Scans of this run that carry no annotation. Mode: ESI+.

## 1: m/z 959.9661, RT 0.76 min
176.117: 9 / 302.195: 5 / 921.835: 6 / 942.962: 4 / 957.577: 4 / 957.983: 9 / 958.348: 2 / 959.966: 100

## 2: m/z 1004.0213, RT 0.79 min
84.909: 6 / 267.070: 6 / 323.906: 5 / 509.945: 3 / 622.961: 2 / 707.019: 4 / 841.188: 5 / 942.007: 4 / 943.880: 9 / 943.986: 100 / 944.889: 4 / 944.996: 21 / 945.063: 15 / 945.979: 3 / 947.304: 3 / 950.508: 2

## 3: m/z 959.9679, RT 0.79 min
298.959: 22 / 472.937: 31 / 677.997: 12 / 690.796: 15 / 771.983: 14 / 892.071: 7 / 957.996: 13 / 959.968: 100

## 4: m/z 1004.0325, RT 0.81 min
80.947: 12 / 268.083: 10 / 328.954: 8 / 498.733: 8 / 540.287: 5 / 632.722: 7 / 716.799: 8 / 746.553: 7 / 812.053: 8 / 943.843: 12 / 943.915: 10 / 944.000: 100 / 944.297: 2 / 944.440: 4 / 944.688: 5 / 944.934: 5 / 945.018: 23 / 945.229: 3 / 945.995: 7 / 949.055: 4

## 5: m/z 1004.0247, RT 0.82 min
230.023: 4 / 267.085: 7 / 489.915: 7 / 789.993: 7 / 861.646: 6 / 894.759: 6 / 921.998: 9 / 943.809: 8 / 943.877: 3 / 943.995: 100 / 944.888: 7 / 944.988: 25 / 945.129: 4

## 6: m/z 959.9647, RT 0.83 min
246.998: 13 / 319.933: 4 / 360.842: 10 / 394.946: 13 / 397.711: 14 / 446.994: 9 / 557.144: 7 / 565.970: 9 / 566.093: 11 / 638.901: 6 / 657.940: 16 / 901.972: 6 / 920.994: 7 / 958.000: 16 / 959.961: 100

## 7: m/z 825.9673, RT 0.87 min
237.181: 10 / 245.884: 10 / 249.004: 12 / 250.888: 13 / 263.907: 7 / 305.929: 9 / 335.904: 11 / 357.903: 9 / 378.894: 8 / 386.940: 9 / 433.938: 8 / 478.803: 13 / 582.931: 7 / 591.963: 11 / 593.737: 10 / 657.807: 6 / 673.942: 12 / 693.985: 15 / 711.956: 13 / 790.005: 9 / 823.005: 13 / 825.970: 100

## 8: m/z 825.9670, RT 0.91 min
189.008: 14 / 234.971: 14 / 252.934: 11 / 261.903: 16 / 264.890: 8 / 332.893: 10 / 337.903: 13 / 447.940: 12 / 469.860: 11 / 469.912: 15 / 488.280: 5 / 490.336: 5 / 561.920: 12 / 581.931: 11 / 655.961: 7 / 673.232: 22 / 689.998: 8 / 690.628: 8 / 711.964: 12 / 716.814: 7 / 822.030: 10 / 825.958: 100

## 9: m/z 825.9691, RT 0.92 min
215.964: 10 / 227.918: 10 / 235.977: 8 / 245.896: 18 / 247.903: 6 / 258.960: 6 / 307.907: 7 / 337.908: 18 / 339.898: 7 / 353.956: 8 / 357.905: 12 / 396.992: 10 / 537.337: 6 / 556.237: 6 / 579.952: 7 / 583.942: 7 / 622.033: 11 / 693.956: 14 / 711.948: 7 / 822.015: 7 / 823.000: 11 / 825.959: 100

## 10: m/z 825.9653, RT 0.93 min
227.932: 20 / 263.886: 12 / 315.895: 14 / 327.997: 14 / 339.938: 10 / 340.883: 17 / 346.934: 11 / 357.910: 15 / 375.907: 14 / 415.159: 11 / 495.300: 10 / 563.967: 17 / 573.252: 9 / 574.011: 8 / 579.938: 6 / 581.892: 7 / 581.932: 12 / 659.024: 13 / 693.876: 14 / 719.528: 6 / 822.994: 14 / 825.966: 100

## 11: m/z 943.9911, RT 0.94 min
237.943: 5 / 340.927: 7 / 394.888: 8 / 453.929: 3 / 565.961: 4 / 616.986: 2 / 625.959: 6 / 941.011: 4 / 943.990: 100

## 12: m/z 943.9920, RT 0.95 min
344.166: 5 / 424.467: 10 / 433.897: 7 / 451.997: 6 / 453.925: 5 / 477.927: 7 / 498.460: 5 / 503.118: 2 / 503.835: 3 / 546.963: 4 / 563.840: 4 / 565.855: 8 / 566.924: 3 / 570.733: 6 / 657.962: 6 / 677.960: 3 / 713.929: 3 / 789.895: 4 / 902.000: 13 / 941.495: 7 / 944.002: 100

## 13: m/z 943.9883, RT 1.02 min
248.994: 7 / 256.953: 3 / 339.934: 6 / 424.486: 6 / 443.087: 7 / 449.152: 6 / 453.977: 9 / 518.001: 3 / 535.122: 4 / 545.946: 4 / 548.674: 6 / 789.967: 4 / 790.015: 4 / 836.918: 3 / 943.990: 100

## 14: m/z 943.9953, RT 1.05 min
250.108: 11 / 424.474: 9 / 436.041: 9 / 545.928: 4 / 657.977: 10 / 904.046: 2 / 910.809: 3 / 943.990: 100

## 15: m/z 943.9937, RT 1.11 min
83.027: 8 / 424.427: 2 / 440.923: 4 / 524.955: 3 / 565.963: 10 / 621.918: 4 / 658.970: 3 / 850.803: 3 / 902.726: 5 / 903.031: 4 / 904.022: 6 / 943.993: 100

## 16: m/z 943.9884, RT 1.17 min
359.039: 5 / 424.481: 4 / 431.950: 4 / 501.965: 4 / 565.962: 3 / 566.939: 4 / 635.266: 4 / 640.921: 2 / 657.983: 5 / 677.910: 4 / 677.955: 4 / 789.964: 3 / 819.984: 3 / 901.949: 4 / 943.994: 100

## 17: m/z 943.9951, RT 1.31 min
377.871: 5 / 442.966: 3 / 454.905: 3 / 545.969: 3 / 565.850: 4 / 566.920: 2 / 570.020: 4 / 662.912: 4 / 679.007: 5 / 769.957: 1 / 787.763: 2 / 789.051: 2 / 789.994: 2 / 790.956: 4 / 792.598: 2 / 840.795: 3 / 943.985: 100

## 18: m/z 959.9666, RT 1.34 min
352.942: 23 / 467.942: 6 / 480.453: 21 / 480.487: 21 / 545.889: 5 / 566.958: 15 / 578.936: 17 / 658.007: 10 / 902.043: 16 / 940.959: 25 / 941.436: 19 / 958.013: 17 / 959.962: 100

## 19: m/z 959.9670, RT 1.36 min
358.419: 11 / 424.479: 22 / 432.928: 11 / 433.483: 17 / 433.927: 8 / 458.906: 16 / 460.749: 11 / 520.761: 17 / 588.669: 14 / 601.480: 11 / 622.032: 8 / 654.270: 18 / 657.960: 7 / 675.964: 18 / 677.959: 15 / 716.974: 11 / 901.760: 11 / 902.020: 18 / 940.990: 35 / 957.993: 16 / 959.969: 100

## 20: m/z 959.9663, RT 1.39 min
250.915: 11 / 391.178: 7 / 391.332: 8 / 393.205: 4 / 424.481: 21 / 453.936: 14 / 462.768: 11 / 563.969: 12 / 565.973: 19 / 566.987: 19 / 580.950: 5 / 789.968: 8 / 941.494: 7 / 957.972: 32 / 958.251: 5 / 959.960: 100

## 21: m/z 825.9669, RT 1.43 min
243.902: 44 / 247.891: 66 / 263.914: 45 / 337.906: 59 / 339.899: 56 / 449.908: 81 / 469.926: 60 / 471.905: 14 / 561.934: 66 / 563.870: 56 / 578.010: 50 / 581.926: 38 / 582.845: 64 / 583.906: 61 / 584.899: 18 / 622.027: 88 / 693.886: 47 / 693.945: 100 / 695.917: 62 / 822.010: 38 / 824.055: 68

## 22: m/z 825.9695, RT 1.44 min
205.100: 17 / 245.903: 27 / 263.905: 14 / 265.841: 8 / 266.886: 22 / 319.931: 8 / 338.886: 12 / 339.952: 14 / 357.901: 34 / 360.902: 9 / 469.930: 14 / 481.969: 9 / 556.847: 15 / 565.956: 7 / 583.914: 11 / 622.033: 11 / 675.932: 14 / 693.959: 14 / 695.763: 12 / 695.935: 9 / 823.059: 15 / 825.967: 100

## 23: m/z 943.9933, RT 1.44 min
424.484: 4 / 545.962: 5 / 644.000: 5 / 657.979: 3 / 670.770: 2 / 677.922: 2 / 770.961: 6 / 785.157: 4 / 867.953: 3 / 900.901: 4 / 901.972: 4 / 902.979: 5 / 922.006: 2 / 941.004: 4 / 943.992: 100

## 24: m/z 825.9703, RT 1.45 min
228.875: 17 / 263.904: 16 / 264.894: 22 / 312.897: 12 / 332.945: 13 / 337.902: 14 / 339.902: 14 / 342.901: 12 / 357.909: 16 / 410.876: 12 / 419.902: 15 / 453.942: 11 / 467.856: 11 / 467.917: 15 / 472.929: 11 / 581.924: 14 / 693.952: 16 / 694.885: 17 / 748.016: 13 / 789.992: 10 / 822.048: 11 / 825.965: 100

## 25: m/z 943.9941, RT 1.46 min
259.933: 4 / 321.925: 4 / 339.219: 5 / 377.465: 2 / 413.912: 2 / 413.936: 3 / 564.764: 3 / 565.954: 2 / 583.378: 3 / 601.458: 3 / 644.005: 3 / 677.964: 2 / 678.005: 2 / 735.056: 3 / 789.978: 5 / 797.056: 5 / 925.299: 2 / 933.238: 1 / 942.342: 1 / 943.987: 100

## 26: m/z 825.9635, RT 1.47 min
243.875: 10 / 244.896: 15 / 247.925: 7 / 249.938: 8 / 250.895: 10 / 250.918: 13 / 252.928: 15 / 264.894: 12 / 266.889: 7 / 320.912: 9 / 321.938: 16 / 337.905: 10 / 381.845: 4 / 431.960: 18 / 433.160: 3 / 527.963: 8 / 561.938: 5 / 581.958: 7 / 582.842: 8 / 622.038: 9 / 823.012: 16 / 825.966: 100

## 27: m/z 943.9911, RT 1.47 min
326.800: 5 / 360.322: 3 / 415.777: 2 / 768.049: 2 / 789.932: 5 / 806.016: 4 / 902.016: 1 / 940.995: 4 / 941.482: 3 / 943.987: 100

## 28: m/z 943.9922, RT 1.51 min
249.878: 4 / 321.919: 8 / 423.024: 4 / 562.752: 5 / 581.956: 6 / 677.979: 3 / 789.897: 6 / 790.966: 6 / 943.984: 100

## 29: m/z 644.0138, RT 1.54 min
313.198: 27 / 332.925: 86 / 426.951: 100 / 446.788: 78

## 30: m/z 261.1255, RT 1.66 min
136.075: 19 / 155.086: 29 / 197.130: 11 / 219.104: 16 / 237.957: 17 / 261.122: 100

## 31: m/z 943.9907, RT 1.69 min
330.881: 6 / 363.984: 3 / 868.572: 3 / 939.369: 5 / 943.994: 100

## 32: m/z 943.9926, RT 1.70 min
249.018: 4 / 301.977: 5 / 319.934: 5 / 330.960: 3 / 351.961: 4 / 355.886: 3 / 367.917: 4 / 433.965: 4 / 446.794: 5 / 456.817: 4 / 508.022: 4 / 512.016: 3 / 527.861: 3 / 544.959: 5 / 554.002: 4 / 566.945: 3 / 756.691: 2 / 770.026: 4 / 789.974: 3 / 804.570: 3 / 930.936: 2 / 943.993: 100

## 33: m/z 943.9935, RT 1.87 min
246.952: 5 / 321.864: 2 / 331.215: 3 / 391.922: 3 / 395.482: 4 / 453.946: 5 / 460.751: 4 / 545.949: 4 / 560.864: 4 / 565.962: 9 / 566.899: 4 / 566.951: 2 / 581.106: 3 / 638.698: 4 / 657.534: 2 / 677.977: 5 / 794.816: 2 / 826.878: 3 / 901.934: 7 / 926.886: 2 / 943.997: 100

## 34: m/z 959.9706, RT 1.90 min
368.966: 12 / 559.927: 12 / 597.126: 13 / 637.994: 10 / 658.051: 13 / 757.461: 8 / 789.941: 13 / 789.992: 5 / 901.993: 11 / 922.002: 15 / 924.725: 7 / 957.965: 16 / 959.970: 100

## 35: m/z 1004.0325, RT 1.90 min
198.123: 2 / 488.163: 8 / 490.904: 5 / 610.749: 4 / 622.023: 8 / 703.951: 7 / 793.231: 13 / 943.999: 100 / 944.924: 6 / 944.984: 24 / 986.029: 5

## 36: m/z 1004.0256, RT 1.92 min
402.775: 6 / 532.712: 8 / 621.927: 6 / 687.932: 5 / 802.827: 5 / 943.812: 4 / 943.888: 4 / 943.992: 100 / 944.910: 2 / 944.987: 35 / 945.068: 2 / 945.993: 12

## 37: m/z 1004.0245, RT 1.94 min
283.104: 15 / 285.888: 7 / 339.940: 19 / 406.881: 10 / 606.965: 11 / 620.103: 11 / 622.929: 15 / 758.104: 4 / 922.034: 7 / 923.048: 12 / 929.163: 3 / 943.922: 21 / 943.994: 100 / 944.995: 41 / 997.132: 5

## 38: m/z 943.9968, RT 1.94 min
229.930: 22 / 451.479: 11 / 453.897: 6 / 472.952: 6 / 585.045: 9 / 601.940: 4 / 602.025: 8 / 712.673: 3 / 896.849: 3 / 901.926: 7 / 921.992: 8 / 933.364: 3 / 943.993: 100

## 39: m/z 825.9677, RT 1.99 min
149.949: 10 / 171.956: 12 / 247.904: 15 / 268.881: 18 / 279.953: 8 / 285.914: 14 / 299.929: 8 / 318.855: 11 / 336.879: 12 / 369.028: 10 / 421.900: 7 / 434.943: 10 / 439.046: 8 / 449.913: 10 / 581.945: 12 / 613.233: 8 / 655.968: 7 / 693.932: 11 / 694.040: 11 / 695.902: 8 / 823.016: 8 / 825.959: 100

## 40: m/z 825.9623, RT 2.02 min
244.877: 10 / 247.882: 9 / 266.881: 8 / 287.896: 7 / 315.902: 10 / 335.890: 12 / 337.900: 8 / 342.055: 11 / 359.190: 7 / 373.919: 12 / 447.907: 7 / 469.928: 10 / 489.924: 10 / 557.051: 7 / 579.930: 7 / 582.923: 8 / 585.090: 10 / 689.213: 8 / 690.942: 11 / 693.935: 17 / 695.949: 10 / 825.964: 100

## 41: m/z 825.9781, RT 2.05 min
227.927: 13 / 246.896: 11 / 247.883: 9 / 252.930: 14 / 256.951: 10 / 263.894: 11 / 319.931: 11 / 377.914: 10 / 404.754: 3 / 542.922: 7 / 553.897: 12 / 581.924: 4 / 581.979: 15 / 650.887: 17 / 673.932: 14 / 676.954: 12 / 678.990: 6 / 693.948: 11 / 747.044: 8 / 825.968: 100

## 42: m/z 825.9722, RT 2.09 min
205.086: 8 / 229.924: 4 / 247.931: 7 / 254.929: 9 / 263.913: 8 / 284.888: 12 / 337.905: 5 / 357.897: 8 / 362.915: 6 / 447.915: 10 / 451.948: 8 / 467.920: 6 / 472.905: 8 / 561.960: 9 / 581.925: 6 / 666.946: 6 / 675.967: 7 / 693.940: 11 / 695.944: 6 / 805.968: 6 / 823.023: 10 / 825.975: 100

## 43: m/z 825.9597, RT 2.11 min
175.032: 18 / 264.892: 6 / 265.897: 11 / 286.007: 16 / 299.894: 15 / 358.891: 12 / 411.939: 8 / 431.938: 7 / 435.960: 11 / 447.910: 11 / 470.910: 5 / 523.964: 6 / 557.966: 9 / 561.927: 8 / 579.928: 12 / 638.016: 14 / 657.949: 11 / 665.988: 9 / 693.939: 25 / 822.995: 14 / 825.967: 100

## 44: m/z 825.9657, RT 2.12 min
229.918: 6 / 234.975: 9 / 244.881: 8 / 251.042: 5 / 263.900: 7 / 266.881: 7 / 277.909: 7 / 337.904: 4 / 378.156: 7 / 425.905: 8 / 469.925: 7 / 470.887: 7 / 478.942: 7 / 581.921: 9 / 583.925: 8 / 599.143: 7 / 604.700: 8 / 647.699: 5 / 693.840: 6 / 693.959: 19 / 694.900: 5 / 825.961: 100

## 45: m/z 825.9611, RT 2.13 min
230.859: 15 / 263.112: 10 / 267.008: 13 / 317.883: 14 / 335.915: 8 / 337.891: 14 / 355.925: 12 / 407.892: 9 / 411.205: 9 / 467.880: 16 / 541.900: 13 / 544.148: 15 / 581.890: 15 / 581.942: 15 / 582.919: 11 / 693.953: 16 / 693.983: 12 / 695.952: 9 / 789.976: 13 / 790.992: 8 / 823.014: 12 / 825.962: 100

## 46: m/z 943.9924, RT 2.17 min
424.456: 4 / 433.910: 2 / 462.702: 5 / 480.515: 12 / 512.874: 5 / 648.997: 5 / 749.886: 5 / 789.971: 4 / 902.002: 5 / 902.109: 5 / 941.003: 5 / 943.993: 100

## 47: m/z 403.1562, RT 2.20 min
255.126: 13 / 371.772: 12 / 381.210: 11 / 401.012: 6 / 401.289: 8 / 403.156: 100

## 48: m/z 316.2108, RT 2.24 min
102.085: 11 / 123.114: 9 / 128.107: 16 / 165.096: 3 / 204.863: 16 / 248.925: 9 / 250.928: 3 / 273.107: 6 / 287.924: 8 / 298.906: 10 / 316.212: 100

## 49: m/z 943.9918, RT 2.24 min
350.966: 7 / 377.448: 11 / 545.942: 3 / 620.939: 5 / 677.986: 3 / 695.999: 3 / 772.002: 3 / 773.953: 4 / 828.749: 3 / 847.909: 8 / 902.000: 10 / 902.975: 5 / 942.009: 1 / 943.997: 100

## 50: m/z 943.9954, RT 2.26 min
280.950: 8 / 286.949: 5 / 329.948: 4 / 386.949: 6 / 402.195: 9 / 565.964: 7 / 658.944: 3 / 677.986: 7 / 683.708: 5 / 808.583: 6 / 825.305: 5 / 924.818: 2 / 944.003: 100

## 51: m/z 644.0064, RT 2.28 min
290.132: 22 / 338.183: 11 / 424.018: 21 / 521.154: 13 / 584.064: 7 / 586.817: 5 / 644.006: 100

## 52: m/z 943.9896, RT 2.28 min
545.946: 3 / 555.011: 4 / 561.875: 4 / 565.887: 5 / 565.997: 5 / 654.875: 3 / 677.969: 3 / 764.073: 5 / 789.975: 5 / 790.020: 6 / 943.992: 100

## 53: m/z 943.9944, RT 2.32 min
214.030: 9 / 354.221: 5 / 424.490: 7 / 465.447: 3 / 466.799: 6 / 564.938: 5 / 566.953: 3 / 588.592: 5 / 607.691: 7 / 639.098: 5 / 657.849: 2 / 677.959: 4 / 678.953: 4 / 700.066: 4 / 704.678: 4 / 746.238: 4 / 789.989: 3 / 794.490: 4 / 923.033: 3 / 943.984: 100

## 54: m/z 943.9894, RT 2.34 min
300.134: 5 / 342.938: 5 / 388.898: 7 / 565.978: 4 / 677.972: 3 / 790.939: 3 / 921.990: 4 / 940.982: 6 / 943.987: 100

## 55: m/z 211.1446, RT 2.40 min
169.021: 10 / 211.144: 100

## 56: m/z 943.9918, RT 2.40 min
229.914: 6 / 341.880: 5 / 379.072: 5 / 433.934: 5 / 480.470: 4 / 489.909: 4 / 498.507: 11 / 544.927: 5 / 560.638: 3 / 626.935: 4 / 644.012: 4 / 654.632: 6 / 665.645: 3 / 679.014: 4 / 705.759: 9 / 791.017: 4 / 800.041: 4 / 922.016: 3 / 923.034: 4 / 930.185: 4 / 941.486: 3 / 943.993: 100

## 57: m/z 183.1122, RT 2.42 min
97.964: 21 / 98.091: 19 / 127.117: 26 / 141.949: 8 / 155.118: 17 / 155.150: 13 / 159.935: 17 / 159.970: 75 / 160.968: 15 / 183.110: 100

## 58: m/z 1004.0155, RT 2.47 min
404.959: 8 / 407.907: 8 / 534.078: 10 / 610.743: 7 / 622.017: 10 / 657.944: 10 / 669.059: 5 / 735.946: 10 / 943.989: 100 / 944.999: 15

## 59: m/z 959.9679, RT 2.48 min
166.025: 8 / 247.926: 20 / 258.938: 16 / 358.941: 15 / 424.975: 23 / 498.481: 18 / 565.957: 6 / 607.227: 10 / 608.706: 7 / 621.922: 11 / 657.960: 18 / 822.549: 20 / 877.645: 6 / 903.030: 8 / 941.472: 14 / 950.967: 19 / 957.513: 6 / 957.763: 6 / 957.911: 7 / 957.969: 5 / 959.970: 100

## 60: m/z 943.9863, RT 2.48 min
109.964: 4 / 229.923: 5 / 258.965: 8 / 301.008: 4 / 318.918: 3 / 321.923: 5 / 340.910: 4 / 341.232: 7 / 424.480: 4 / 446.930: 6 / 451.480: 6 / 454.901: 7 / 477.904: 4 / 509.893: 8 / 565.952: 10 / 626.956: 4 / 754.744: 4 / 765.674: 3 / 769.994: 7 / 901.999: 6 / 909.523: 3 / 943.997: 100

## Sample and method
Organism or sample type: Staphylococcus aureus
MS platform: maXis
Study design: Staphylococcus aureus isolates were obtained from patients with atopic dermatitis, from lesional and nonlesional skin sites. Extracts were analysed by LC-MS/MS to profile the metabolites of the isolates.
Run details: clinical group: atopic dermatitis; material: bacterial isolate extract; extract: ethyl acetate/methanol 50/50, SPE Oasis HLB
Data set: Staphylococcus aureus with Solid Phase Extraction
